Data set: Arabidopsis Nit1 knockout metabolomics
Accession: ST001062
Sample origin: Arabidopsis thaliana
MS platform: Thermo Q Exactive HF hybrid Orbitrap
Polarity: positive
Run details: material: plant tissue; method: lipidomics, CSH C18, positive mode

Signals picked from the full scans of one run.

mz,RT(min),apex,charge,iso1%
437.3461,6.41,3.4e5,-,-
887.5682,6.41,3.3e5,-,-
214.1443,6.41,3.4e5,-,-
892.6097,6.42,6.5e5,1,37
914.5894,6.42,4.1e5,-,-
442.4049,6.43,1.5e6,1,33
578.5305,6.44,4.0e5,-,-
545.5091,6.45,3.6e6,1,46
870.6231,6.45,3.3e6,1,44
392.2882,6.45,2.1e6,1,17
891.5652,6.45,2.1e6,1,26
840.6497,6.45,1.3e6,1,52
913.5467,6.45,3.2e5,-,-
554.4491,6.45,4.2e5,-,-
652.6723,6.47,4.9e5,1,51
214.1477,6.47,3.4e5,-,-
764.5304,6.47,3.4e5,-,-
214.1019,6.48,1.2e6,-,-
662.5720,6.48,9.2e5,1,46
223.3818,6.48,1.7e6,2,36
223.6324,6.48,1.3e6,-,-
223.3889,6.48,1.0e6,2,35
980.6480,6.48,1.0e6,1,81
1000.7372,6.48,7.9e5,1,73
223.6394,6.48,7.2e5,-,-
875.5703,6.48,6.6e5,1,66
994.6648,6.48,5.0e5,1,78
974.7230,6.48,3.5e5,1,40
552.5149,6.48,3.2e5,1,28
213.2304,6.50,3.7e5,-,-
214.9541,6.50,3.5e5,-,-
536.6141,6.52,3.4e5,-,-
820.5507,6.53,7.8e5,1,55
411.2802,6.53,5.2e5,-,-
548.5047,6.53,4.1e5,1,38
619.5303,6.53,4.1e5,1,43
664.5892,6.53,1.3e6,1,45
854.6650,6.53,7.2e5,1,62
657.4872,6.53,3.7e5,1,43
862.6188,6.53,3.4e5,1,57
436.3427,6.54,1.1e6,-,-
781.5823,6.54,6.6e5,1,58
191.0707,6.54,5.5e5,-,-
667.5285,6.54,5.3e5,-,-
129.1024,6.54,5.1e5,-,-
696.5937,6.55,8.0e5,1,58
209.0812,6.55,6.6e5,-,-
325.2209,6.56,8.3e5,-,-
782.6460,6.56,4.4e5,-,-
317.1154,6.56,3.7e5,-,-
214.1019,6.56,1.2e6,-,-
302.1450,6.56,9.7e5,-,-
413.2669,6.57,1.5e6,-,-
676.5866,6.57,1.2e6,-,-
679.4327,6.57,8.3e5,1,56
867.5442,6.57,5.2e5,1,48
1029.7022,6.58,7.1e5,1,72
894.6580,6.58,4.5e5,1,37
1024.7477,6.58,4.3e5,1,57
846.5998,6.58,1.3e6,1,55
434.8256,6.58,5.8e5,2,59
380.2800,6.58,4.2e5,-,-
868.6429,6.58,4.2e5,-,-
868.5840,6.59,5.8e5,-,-
447.8337,6.59,5.1e5,2,53
141.0006,6.60,4.1e6,-,-
654.6045,6.60,1.7e6,1,46
131.1631,6.60,1.5e6,-,-
410.7786,6.60,1.1e6,1,20
677.5902,6.60,5.6e5,-,-
848.6601,6.61,3.3e6,1,58
826.6781,6.61,2.0e6,1,49
820.5851,6.61,1.7e6,1,42
363.2689,6.61,1.7e6,1,34
807.5964,6.61,1.4e6,1,35
800.6596,6.61,7.0e5,1,45
769.4875,6.61,4.7e5,1,60
551.4260,6.61,3.5e5,-,-
580.5465,6.62,8.1e5,1,49
842.5660,6.62,6.0e5,1,61
562.5358,6.62,1.7e6,1,38
822.6442,6.62,8.0e5,1,52
327.3051,6.62,7.8e5,1,30
285.2582,6.62,4.5e5,1,17
940.7261,6.62,3.9e5,1,80
608.5784,6.63,7.5e5,1,56
131.1630,6.64,1.5e6,1,4
585.5016,6.64,1.1e6,1,38
578.6611,6.64,3.8e5,1,41
624.5573,6.65,9.2e5,1,41
629.5129,6.65,7.9e5,1,52
414.2705,6.65,3.8e5,-,-
807.6317,6.65,3.4e5,1,75
226.9517,6.67,4.4e5,-,-
989.4602,6.67,3.2e5,1,49
788.6089,6.67,6.9e5,-,-
395.3679,6.67,4.0e5,1,20
437.3462,6.67,3.8e5,-,-
766.6531,6.68,2.0e6,-,-
805.5903,6.68,1.7e6,1,55
811.6729,6.68,1.1e6,-,-
407.3678,6.68,8.3e5,1,26
667.5458,6.68,6.8e5,1,45
599.4830,6.68,6.2e5,1,53
339.3053,6.68,6.0e5,1,28
475.4312,6.68,5.7e5,1,38
489.3735,6.68,5.5e5,1,32
848.5801,6.68,5.4e5,1,46
847.5744,6.68,4.8e5,-,-
531.4208,6.68,4.4e5,-,-
557.4365,6.68,4.3e5,-,-
271.2425,6.68,4.3e5,-,-
748.6159,6.68,4.1e5,-,-
857.6034,6.68,3.9e5,1,47
421.3108,6.68,3.7e5,-,-
196.1614,6.68,3.6e5,-,-
767.6311,6.69,2.3e6,1,60
276.1993,6.69,3.2e5,-,-
480.5146,6.70,3.0e6,1,33
191.1069,6.70,1.5e6,1,12
787.6713,6.70,1.1e6,-,-
1022.7437,6.70,5.7e5,1,47
205.1226,6.70,5.1e5,-,-
151.0756,6.70,4.7e5,-,-
663.4547,6.70,4.2e5,-,-
708.6511,6.71,9.5e5,1,41
816.6485,6.71,9.3e5,1,53
242.1210,6.71,6.7e5,-,-
1029.7036,6.71,4.5e5,-,-
479.3934,6.71,4.3e5,-,-
812.6187,6.72,2.1e6,1,56
419.3523,6.72,1.9e6,1,31
531.4778,6.72,1.5e6,1,42
137.1234,6.72,6.7e5,-,-
553.4606,6.72,6.0e5,1,42
492.4417,6.72,5.8e5,-,-
693.5650,6.72,5.5e5,1,49
834.6006,6.72,4.6e5,1,47
573.4887,6.72,4.3e5,-,-
692.5988,6.72,4.2e5,1,63
903.5645,6.72,3.7e5,1,91
575.5162,6.72,4.8e5,-,-
137.1268,6.72,4.2e5,-,-
214.1057,6.74,4.5e5,-,-
214.0700,6.74,3.5e5,-,-
236.1679,6.75,1.8e6,-,-
165.1277,6.75,6.2e5,-,-
211.1683,6.75,4.4e5,-,-
171.1494,6.75,5.4e5,-,-
889.7464,6.75,4.0e5,1,60
882.6441,6.75,3.6e5,1,66
907.5957,6.76,3.1e6,1,61
891.5409,6.76,2.1e6,1,66
959.6639,6.76,4.5e5,1,67
217.3859,6.76,3.2e5,-,-
131.1629,6.77,1.5e6,-,-
591.4970,6.78,2.5e6,1,36
586.5415,6.78,1.6e6,1,43
551.5041,6.78,1.2e6,1,36
410.7786,6.78,8.9e5,2,37
209.0811,6.78,7.4e5,-,-
934.6576,6.78,5.1e5,-,-
491.4466,6.80,2.0e6,1,34
924.6300,6.80,4.7e5,-,-
437.3461,6.80,3.4e5,-,-
513.4287,6.81,3.8e5,1,40
146.0637,6.81,3.2e5,-,-
579.5833,6.83,3.3e5,-,-
693.5655,6.83,2.6e6,1,43
758.2232,6.83,1.8e6,1,72
478.3900,6.83,1.1e6,-,-
552.4332,6.83,9.6e5,-,-
688.6099,6.83,7.4e5,1,52
350.2548,6.83,6.5e5,-,-
869.6816,6.83,6.1e5,-,-
551.4255,6.83,3.7e5,-,-
411.7863,6.84,1.1e6,-,-
550.6297,6.84,7.5e5,1,52
577.5196,6.84,7.1e5,1,41
633.4867,6.84,6.6e5,1,45
653.5723,6.84,3.2e5,-,-
339.2900,6.85,4.8e5,1,28
214.1017,6.85,1.4e6,-,-
640.5888,6.85,1.2e6,1,48
916.6026,6.85,6.5e5,-,-
324.2174,6.86,3.8e6,-,-
872.6374,6.86,3.5e6,1,56
894.6199,6.86,1.4e6,1,59
555.4481,6.86,5.9e5,-,-
313.2740,6.86,5.9e5,-,-
1023.7088,6.86,4.4e5,-,-
842.6649,6.87,1.5e6,1,53
784.6612,6.87,4.8e5,1,68
789.6167,6.87,4.4e5,1,54
749.6242,6.87,3.7e5,1,61
664.6251,6.88,2.4e6,1,45
822.5654,6.88,7.4e5,1,47
976.7389,6.88,5.8e5,1,60
1002.7545,6.88,5.1e5,1,55
191.1070,6.88,4.9e5,-,-
